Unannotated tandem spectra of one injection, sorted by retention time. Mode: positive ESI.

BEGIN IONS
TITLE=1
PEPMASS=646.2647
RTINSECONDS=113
337.1017 100
315.1251 99
149.0591 78
150.0648 40
222.9904 18
365.1450 17
276.7740 17
316.1219 15
466.1440 15
283.0295 14
197.1337 14
299.0479 14
332.1468 14
297.1980 14
406.2306 14
105.0306 13
261.1149 13
437.0966 13
464.1205 13
329.0276 13
520.0782 13
203.1092 13
274.9449 12
599.1663 12
251.0948 12
377.1931 12
331.1440 11
585.3550 10
133.1060 10
312.8858 10
317.1280 10
383.0063 9
445.2340 9
259.0504 9
433.0540 9
335.2004 8
END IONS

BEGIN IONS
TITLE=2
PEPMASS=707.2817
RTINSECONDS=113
365.1359 100
366.1445 60
367.2064 31
434.1261 31
498.9856 29
369.1942 27
256.9973 27
361.1414 27
375.9857 25
452.0042 25
498.6526 23
263.1328 23
449.1349 23
168.1149 23
624.7402 22
267.0750 22
277.0386 21
473.6761 21
502.1789 21
383.0957 21
217.0785 20
366.1792 20
397.0204 20
307.1459 18
471.0279 17
501.1638 17
505.3019 17
587.1840 17
349.0873 17
270.9613 17
574.0886 16
298.9895 16
337.1175 15
519.1447 15
439.0438 15
393.1286 14
END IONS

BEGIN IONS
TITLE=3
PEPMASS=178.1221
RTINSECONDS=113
178.1232 100
175.1169 27
136.0461 23
151.1097 23
142.0958 22
105.0306 20
77.9568 20
143.1075 20
91.0528 18
116.9680 17
141.9565 17
101.0595 16
119.0605 14
136.0740 11
160.0966 10
END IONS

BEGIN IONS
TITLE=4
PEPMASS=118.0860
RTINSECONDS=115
118.0857 100
118.0672 21
117.0800 16
116.9660 12
END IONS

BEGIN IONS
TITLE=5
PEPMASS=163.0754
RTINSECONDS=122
163.0730 100
105.0334 68
106.0381 35
149.0440 20
125.0580 19
109.0617 15
145.0906 10
END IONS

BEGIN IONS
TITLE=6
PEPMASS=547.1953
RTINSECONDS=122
337.1044 100
338.1080 16
233.0794 12
339.1059 9
234.0776 4
365.1307 4
346.1156 4
295.0981 3
404.0946 3
285.1743 3
263.2494 3
141.0133 3
373.6887 3
191.9191 3
446.1664 3
231.0623 3
221.0803 3
267.1501 3
291.0947 3
338.0019 2
283.1537 2
337.1947 2
230.1145 2
257.1730 2
343.1413 2
140.0753 2
337.1691 2
367.0514 2
501.1423 2
431.1952 2
445.1131 2
END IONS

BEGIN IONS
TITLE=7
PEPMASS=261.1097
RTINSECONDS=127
261.1086 100
221.0443 17
124.0461 16
208.1428 14
151.1063 14
91.9998 13
147.1013 13
196.9856 13
226.1389 13
95.0486 13
242.0739 13
225.1451 12
255.0696 12
77.0781 12
169.0826 12
172.1152 12
185.0931 12
227.0871 12
200.1003 11
227.1633 11
156.1124 11
227.1250 11
229.1019 10
243.1601 10
151.0745 10
143.1026 10
146.0472 10
197.1140 10
217.0286 10
243.1262 10
218.0606 9
221.0679 9
225.1147 9
242.1729 9
86.0955 9
139.0699 9
END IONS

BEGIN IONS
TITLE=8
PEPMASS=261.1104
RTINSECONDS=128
261.1120 100
230.0628 23
181.0427 21
171.1179 20
122.0989 20
146.1698 20
131.1114 20
189.0900 19
239.0249 19
151.1137 19
225.1130 18
243.1515 18
251.0852 17
87.0035 16
244.1382 16
251.0474 16
139.0488 16
227.1704 16
87.0406 16
139.1121 16
161.0638 16
167.0688 15
227.1355 15
196.1301 15
207.1032 15
147.0724 15
203.1374 15
245.1331 14
182.1222 14
119.0800 13
151.0844 13
187.0564 13
207.1347 13
242.0956 13
81.0675 12
144.0673 12
END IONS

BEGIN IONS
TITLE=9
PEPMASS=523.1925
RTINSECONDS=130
337.1026 100
338.1076 19
498.4930 14
101.0616 12
193.0855 12
195.1003 12
317.3142 12
458.0466 12
103.0395 11
171.0478 11
244.1041 11
480.2446 11
507.1223 11
242.1174 10
390.2136 10
185.0856 10
246.1582 10
267.1126 10
339.0108 10
505.1546 10
97.0299 10
251.1295 10
329.0601 10
337.1577 10
249.0766 9
277.1280 9
327.1410 9
167.0727 9
291.0820 9
220.9765 9
296.0717 9
340.2563 9
286.1650 9
209.0772 8
309.1069 8
280.1342 8
END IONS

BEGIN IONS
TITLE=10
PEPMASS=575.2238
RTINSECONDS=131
365.1350 100
337.1038 98
366.1389 46
261.1066 33
233.0805 27
149.0583 21
227.1205 19
338.1070 19
265.1002 17
281.0998 14
318.2106 14
130.0483 13
367.1464 13
430.7364 13
273.1021 12
143.1169 12
269.0798 11
403.1594 11
235.1012 11
262.1141 11
327.0474 11
399.7143 11
360.0919 11
243.1236 10
217.0785 10
373.1187 10
229.0960 10
263.1263 10
300.0284 10
444.1692 10
440.2274 9
340.1279 9
237.0712 9
265.1358 9
325.1592 9
255.1205 9
END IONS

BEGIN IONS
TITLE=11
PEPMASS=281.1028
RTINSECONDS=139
268.0670 100
127.0384 98
263.0929 76
281.0995 68
158.9919 66
259.0619 60
235.0934 55
265.1449 53
174.9697 43
157.0628 42
221.0800 42
253.0137 42
265.2914 41
184.0078 41
146.9979 40
159.0771 38
105.0347 38
123.1137 38
144.0555 37
222.0891 36
249.1803 36
187.0728 35
269.0702 35
105.0693 34
201.0098 34
217.1226 34
211.0238 33
220.1028 33
185.0815 33
191.0363 33
193.0469 33
215.0246 33
128.0477 32
139.1123 32
184.0753 32
220.0721 32
END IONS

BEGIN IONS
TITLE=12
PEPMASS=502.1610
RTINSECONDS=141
502.1596 100
233.0756 29
245.1392 27
347.1437 20
453.7256 19
341.1220 19
274.1575 19
339.1167 18
270.1895 18
337.1063 17
153.0896 17
186.0843 16
188.0827 16
167.0751 16
349.2171 16
110.0309 16
219.0510 16
245.0645 16
149.0631 15
259.1526 15
365.1364 15
455.3063 15
174.0793 15
229.0719 15
114.0942 14
243.1607 14
241.0821 14
341.2058 14
499.2666 14
191.1044 14
258.0913 14
235.0188 13
241.1392 13
246.1549 13
444.9360 13
261.1212 13
END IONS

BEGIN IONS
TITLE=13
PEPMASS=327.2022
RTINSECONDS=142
327.2045 100
325.1690 77
194.0314 43
121.0667 38
140.1223 38
311.1410 37
119.0433 36
178.1128 36
289.1793 34
183.0357 33
261.0638 33
281.2467 33
307.1461 33
125.0557 33
99.0454 32
221.1451 32
308.1782 31
325.2036 31
95.0517 31
149.0609 30
271.1447 30
153.0873 29
195.0378 29
209.0791 29
100.0470 28
125.0979 28
133.0856 28
197.0948 28
153.1218 28
178.1313 28
112.0882 27
191.1239 27
177.1130 27
325.1380 26
275.1297 25
89.0590 24
END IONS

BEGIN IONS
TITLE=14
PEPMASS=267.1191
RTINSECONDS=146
267.1203 100
249.1112 99
209.0799 98
209.1152 62
191.1044 48
251.1260 40
205.0941 38
206.1230 38
133.0646 37
167.1149 37
149.0582 37
193.0604 35
163.1086 34
145.1022 34
250.0750 33
229.9933 31
190.0835 30
113.0583 30
123.0430 30
191.0769 30
157.0551 28
222.1213 28
222.1480 28
180.1051 28
183.9752 28
208.0883 28
250.1217 28
195.9937 27
207.1202 27
231.1615 27
245.0334 27
94.0628 27
250.1576 27
254.0578 27
179.1140 26
127.0821 26
END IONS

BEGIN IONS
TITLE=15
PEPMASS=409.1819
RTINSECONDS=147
409.1830 100
209.0826 27
268.0729 19
250.1253 17
115.1093 17
200.0637 14
233.0768 14
153.0551 14
223.0912 13
123.0474 13
124.0372 13
167.9395 13
273.0363 13
115.0410 13
153.0871 13
256.0324 12
129.1001 12
375.0878 12
203.1345 12
259.0758 12
272.2584 12
191.0714 11
209.1104 11
382.0845 11
319.1508 11
177.1613 10
228.0708 10
191.1758 10
205.1925 10
211.0899 10
221.0856 10
316.6839 10
363.1270 10
396.0305 10
211.8154 10
299.1027 10
END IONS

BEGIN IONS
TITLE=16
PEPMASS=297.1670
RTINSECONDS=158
297.1658 100
149.0583 62
239.2356 52
279.0804 51
137.0659 43
181.0802 40
195.0959 40
253.0735 39
159.0820 38
295.2273 37
271.1084 37
85.0281 36
224.0840 36
176.1284 34
177.0874 34
185.0797 34
99.0849 33
103.0758 33
163.1061 33
151.1112 33
221.0828 33
261.0763 33
151.1528 32
251.1357 32
277.1808 32
187.1134 32
239.1293 32
125.0555 31
115.0411 30
149.0923 30
173.0713 30
97.0259 29
132.0554 29
145.0688 29
160.1041 29
173.0946 29
END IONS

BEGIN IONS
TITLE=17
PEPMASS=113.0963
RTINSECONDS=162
113.0976 100
95.0843 73
96.0904 13
90.9467 3
97.0006 3
END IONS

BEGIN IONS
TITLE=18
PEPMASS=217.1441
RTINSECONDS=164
217.1416 100
183.1045 77
97.1033 65
137.0986 60
153.0885 52
173.0797 51
134.1056 50
199.1317 50
152.0439 49
125.0959 47
201.0916 47
189.0937 47
198.0923 47
182.1198 44
198.0448 44
179.0000 43
204.0765 43
153.0701 41
105.0324 40
147.1136 40
135.1204 39
137.0684 39
180.1881 39
197.0166 39
173.0974 38
149.0124 38
201.1452 38
135.0742 36
174.0822 36
123.0564 35
199.1015 35
215.0205 33
121.1017 32
157.0255 32
129.0507 29
198.1175 29
END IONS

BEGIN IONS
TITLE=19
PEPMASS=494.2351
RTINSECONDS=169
279.1372 100
211.0733 99
283.1487 62
313.1400 59
297.1479 56
281.1415 54
253.0839 47
435.2148 43
280.1387 42
277.1217 41
212.0768 41
181.0524 39
315.1575 39
265.1076 37
229.1542 36
145.0448 34
225.0903 33
337.1083 33
151.0371 32
492.3116 28
237.0920 26
267.1202 25
166.0822 23
185.0914 22
435.2447 22
80.9172 22
230.1682 22
249.1140 22
375.1648 21
397.1587 21
282.1418 21
169.0516 20
252.1067 20
220.9881 20
253.1458 20
231.1162 19
END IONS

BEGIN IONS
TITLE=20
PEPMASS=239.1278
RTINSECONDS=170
163.0752 100
239.1272 72
221.1153 67
223.1387 59
164.0824 56
205.1335 48
99.0456 46
192.1015 45
181.0891 44
137.1310 41
139.0769 41
127.0726 40
166.0822 39
195.0515 39
97.0631 38
121.0403 37
91.0527 37
125.1000 37
161.0108 37
105.0316 35
188.0691 35
221.1537 35
195.1181 34
109.0656 33
121.0643 33
105.0712 30
111.0467 30
164.9799 28
237.0712 28
184.0831 27
190.0918 27
203.1005 27
155.1081 26
220.0993 26
163.1035 25
193.0881 24
END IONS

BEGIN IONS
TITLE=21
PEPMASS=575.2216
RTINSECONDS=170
365.1352 100
337.1042 90
261.1093 35
417.1543 21
338.1082 18
366.1391 18
181.0500 18
575.2248 16
149.0609 13
263.1286 12
573.2565 11
291.1157 11
357.1180 11
357.0879 10
199.0556 10
383.2122 10
225.1207 10
313.0122 10
367.1115 10
504.3191 10
303.0763 9
333.1181 9
167.0854 9
263.0878 9
171.0632 9
304.1258 9
95.0874 9
256.0834 9
265.1049 9
200.0666 9
233.0788 9
245.1527 9
369.0146 9
187.1488 9
246.1362 9
364.1354 9
END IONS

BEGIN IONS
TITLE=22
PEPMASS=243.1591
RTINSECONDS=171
225.1139 100
123.0808 94
209.1469 93
189.0903 82
207.0996 73
243.1566 69
191.1069 66
183.0988 59
185.0744 59
143.1070 55
207.1377 53
125.0985 51
97.9938 49
208.0960 47
93.0669 46
190.1303 46
119.0856 45
172.1128 45
208.1402 45
124.0817 44
83.0827 43
137.0986 42
95.0829 41
107.0448 41
115.9834 41
223.0737 40
188.0883 39
226.1212 39
183.1298 38
147.0809 37
180.1347 37
224.0961 36
165.1282 35
179.1010 35
114.0880 34
205.1940 34
END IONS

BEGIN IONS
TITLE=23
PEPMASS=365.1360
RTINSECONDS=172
365.1363 100
167.0684 15
347.1366 14
193.0855 12
99.0444 12
258.0756 11
207.1132 11
263.1296 11
168.0731 10
288.1659 10
135.0764 10
265.1403 10
170.0509 10
222.0831 10
139.0887 9
213.0963 9
245.0928 9
249.1457 9
289.1419 9
112.0503 9
210.0603 9
350.2583 9
228.1013 9
124.1215 9
229.1382 9
101.0596 9
202.0623 9
247.0229 9
145.0593 8
346.1780 8
97.0299 8
209.0729 8
102.0552 8
225.0941 8
283.0931 8
310.2053 8
END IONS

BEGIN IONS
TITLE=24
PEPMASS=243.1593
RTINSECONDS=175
125.0949 100
143.1055 94
209.1193 90
93.0717 84
207.1373 68
225.1454 66
191.1321 66
224.0783 65
121.0994 60
197.1142 60
183.1002 59
95.0836 59
190.1385 58
161.0966 54
159.1047 52
189.1202 52
141.0556 51
163.1088 51
129.8875 49
95.0449 48
100.0509 48
177.1272 48
119.0801 47
149.0948 47
165.1231 47
128.9422 47
227.1237 46
153.0627 44
179.0265 44
186.1224 44
135.0798 43
108.0880 42
185.1150 42
233.0607 41
109.0615 41
151.0698 40
END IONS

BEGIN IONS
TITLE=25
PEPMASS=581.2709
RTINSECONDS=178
267.1567 100
337.1042 17
268.1587 14
365.1343 5
338.1030 4
579.1995 3
337.2046 3
337.1595 3
578.2468 3
321.1245 3
579.3346 3
181.0492 3
523.2765 2
353.1842 2
267.1135 2
417.1412 2
339.1734 2
133.0622 2
217.0987 2
113.0582 2
403.1030 2
251.1346 2
525.2805 2
END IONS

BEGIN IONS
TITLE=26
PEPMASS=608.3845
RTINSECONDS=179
267.1558 100
608.3854 63
365.1331 28
337.1078 19
268.1589 18
591.3618 17
133.0868 17
307.1509 16
366.1426 15
592.3599 13
293.1389 11
291.1581 11
338.1017 11
367.2126 10
365.1927 10
353.8906 10
265.1387 9
195.0485 9
605.2262 8
606.2265 8
136.0738 8
261.0407 8
292.1916 8
91.0565 8
281.1961 8
249.1264 8
381.1899 8
181.0532 8
297.1256 8
105.0671 7
335.1818 7
154.0650 7
344.1131 7
463.1140 7
151.0378 7
220.0434 7
END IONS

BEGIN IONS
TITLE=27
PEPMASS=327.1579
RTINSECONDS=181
327.1562 100
163.0749 82
137.0601 82
273.1814 49
301.1275 42
155.1088 42
325.2027 38
149.0558 36
247.0788 36
99.0413 35
199.1257 34
122.0389 33
275.1919 30
325.1589 29
191.1043 28
318.6963 28
191.1483 27
293.1507 26
133.0669 25
134.0984 25
136.0483 25
312.1335 25
106.0699 25
310.1971 25
107.0858 25
235.1681 25
164.1129 24
309.2191 24
118.0842 24
311.2179 24
121.0599 24
123.1157 24
101.0534 23
137.0848 23
177.0634 23
156.1347 23
END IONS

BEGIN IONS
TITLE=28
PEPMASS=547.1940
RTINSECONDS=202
337.1060 100
338.1098 23
233.0805 18
181.0495 14
339.1092 6
343.1039 4
185.0794 4
199.0613 3
234.0816 3
187.0865 2
337.1621 2
END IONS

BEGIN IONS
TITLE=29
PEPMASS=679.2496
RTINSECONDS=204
365.1357 100
337.1068 43
366.1403 29
367.2071 19
338.1057 16
365.1902 11
363.1848 8
368.2122 8
249.1203 8
369.2108 7
367.1361 7
402.4969 7
125.0622 6
164.0289 6
293.1031 6
379.1608 6
433.1888 6
233.0816 6
261.1019 6
433.2564 6
436.2365 6
611.0234 6
437.2543 6
361.2015 6
532.2612 6
233.1272 6
519.1407 6
214.0664 6
227.1474 6
335.1809 5
466.2810 5
223.1328 5
343.8331 5
626.0074 5
291.1937 5
323.1811 5
END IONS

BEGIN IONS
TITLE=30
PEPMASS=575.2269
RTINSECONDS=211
365.1374 100
337.1052 55
233.0778 32
366.1409 31
363.1749 20
133.0856 17
107.0881 15
185.0963 14
564.3295 14
265.1460 13
358.6945 13
167.0781 13
335.6816 13
189.1327 13
323.6883 13
252.1705 13
231.0654 12
414.2272 12
488.2766 12
133.1017 12
283.1872 12
365.1981 12
333.7033 11
267.1631 11
281.1870 11
83.0484 11
91.0530 11
113.0586 11
173.1002 11
255.1710 10
277.1033 10
488.3250 10
216.1223 10
261.1120 10
338.1121 10
461.2906 10
END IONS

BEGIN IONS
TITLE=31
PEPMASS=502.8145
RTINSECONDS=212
177.1125 100
293.1757 85
501.2629 78
367.2114 77
502.8141 75
143.1082 73
255.1591 73
193.1631 72
291.1665 71
397.6907 71
175.1514 70
109.1053 68
205.0705 68
187.0594 66
450.7801 65
259.1148 64
429.1956 64
153.0949 63
377.1667 63
175.1093 62
261.1089 62
124.0774 61
399.1335 61
167.0652 60
238.1871 60
111.0760 58
317.2014 58
155.1023 57
112.0399 56
175.1330 56
188.1049 56
494.7814 56
132.0785 55
137.0592 54
267.0471 54
87.0454 53
END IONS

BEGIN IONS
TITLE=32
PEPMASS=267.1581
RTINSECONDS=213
267.1566 100
209.1594 17
121.0972 14
125.1334 14
216.0663 13
248.1331 13
95.0506 13
175.0774 13
109.0677 12
111.0090 12
231.1768 12
173.1286 12
189.1119 12
181.1230 12
165.1269 11
209.0962 11
249.1098 11
208.0999 11
98.9761 11
179.0078 11
205.1227 11
131.0863 11
239.1724 11
93.0688 10
171.1127 10
209.1163 10
127.0754 10
242.0307 10
249.1508 10
195.1904 10
125.0978 9
137.1334 9
243.0523 9
166.9904 9
191.0990 9
220.1764 9
END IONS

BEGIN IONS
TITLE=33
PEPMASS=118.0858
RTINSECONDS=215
118.0847 100
114.9281 24
97.0611 19
100.9995 19
END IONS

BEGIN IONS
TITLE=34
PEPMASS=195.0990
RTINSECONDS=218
135.1204 100
81.0675 89
111.0740 82
122.0288 79
97.9879 77
134.1171 77
161.1371 72
184.0887 66
107.0880 63
118.0736 59
127.0733 46
149.0949 44
159.8930 30
159.8126 12
135.9628 8
END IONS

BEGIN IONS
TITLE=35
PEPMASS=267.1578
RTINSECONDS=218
267.1565 100
207.1349 34
83.0882 24
201.1339 23
110.1103 22
149.1284 22
185.8785 22
192.0732 21
119.0823 20
250.1551 20
121.0995 20
248.1521 20
123.0784 19
127.0778 19
133.1037 19
173.0948 19
251.1308 19
137.0922 19
169.1087 19
135.1019 18
234.1028 18
167.0727 18
265.1360 18
207.1051 17
149.0615 17
249.1159 17
177.1246 17
211.1277 17
260.1107 17
189.1203 17
109.0304 16
183.1010 16
131.0842 16
126.0625 15
171.0790 15
153.1242 14
END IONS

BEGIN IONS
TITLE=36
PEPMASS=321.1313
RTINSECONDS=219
321.1323 100
143.0743 18
189.1176 16
241.1659 16
305.1741 16
119.0867 16
74.9965 16
168.0300 15
125.1024 15
283.1769 15
221.0802 15
121.0733 14
267.1142 14
135.0835 13
305.1046 13
147.1161 13
159.0948 13
163.1064 13
319.1194 13
153.0874 13
265.1426 13
269.1551 13
286.1686 13
125.0869 12
145.1049 12
227.0729 12
112.0841 12
211.0643 12
259.1627 12
267.1564 12
299.1548 12
274.0823 11
283.1335 11
305.1289 11
163.0759 11
166.1312 11
END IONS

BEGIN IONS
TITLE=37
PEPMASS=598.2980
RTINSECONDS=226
184.0738 100
598.2968 34
185.0760 11
595.3527 10
181.0508 9
191.1072 9
283.1497 8
337.1030 8
183.1071 7
429.1482 6
416.2395 6
95.0487 6
345.1837 6
99.0453 6
331.1149 6
245.1362 6
392.2462 6
393.1916 6
543.2924 6
579.3512 6
340.1169 6
168.0710 5
186.0816 5
466.2511 5
498.6747 5
594.5477 5
178.1259 5
415.2789 5
173.0658 5
185.1176 5
290.1601 5
452.1309 5
565.2224 5
185.9895 5
233.1546 5
283.0996 5
END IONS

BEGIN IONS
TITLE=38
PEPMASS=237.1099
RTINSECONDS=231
237.1077 100
163.0749 84
219.0954 81
136.0532 74
216.0665 59
99.0810 59
145.0306 58
163.1088 58
157.1027 53
126.0245 53
120.0931 50
82.0279 46
96.0222 46
149.0585 46
105.0327 45
142.1177 45
163.1495 44
172.1128 44
193.1215 44
123.1137 41
146.0739 41
159.1123 38
217.9582 38
121.0645 35
195.0933 34
211.0411 34
219.1585 33
138.0475 32
170.9959 32
166.0594 22
83.9748 22
END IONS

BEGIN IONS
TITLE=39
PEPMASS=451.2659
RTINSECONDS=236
451.2640 100
449.2522 66
431.2276 22
413.2241 19
417.2597 16
227.1251 16
165.0823 13
433.2549 13
105.0734 12
447.8977 12
163.1241 11
432.2503 11
149.0561 11
135.0801 11
431.2775 11
443.2527 10
415.2672 10
201.1057 10
243.1332 10
393.2232 10
138.0592 10
169.0881 10
302.1120 10
339.1831 10
247.1449 9
250.1446 9
151.0784 9
156.0754 9
281.1260 9
293.1343 9
336.1440 9
416.1617 9
119.0888 9
164.8653 9
335.1807 9
307.1575 9
END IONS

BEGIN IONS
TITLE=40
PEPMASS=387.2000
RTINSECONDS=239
333.2021 100
351.2155 85
387.2045 72
371.2106 69
125.0925 51
335.2216 47
162.1836 47
277.1217 44
271.1154 43
165.0900 41
184.1212 41
91.0529 40
233.0790 40
213.1173 39
237.1542 39
227.1778 38
369.2253 38
258.0790 37
315.0947 37
262.2246 36
323.0947 36
149.0561 36
151.1090 35
207.1121 35
367.2390 35
158.1409 34
306.1089 34
366.7048 34
141.9898 33
179.1064 33
315.1900 33
143.1053 33
166.0595 33
189.1095 33
211.1481 33
121.0930 32
END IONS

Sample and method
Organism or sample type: Homo sapiens
Acquired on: maXis
Preparation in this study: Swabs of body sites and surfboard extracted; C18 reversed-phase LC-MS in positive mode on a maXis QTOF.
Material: skin swab: Foot
Method: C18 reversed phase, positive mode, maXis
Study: Surferbiome Ireland
Repository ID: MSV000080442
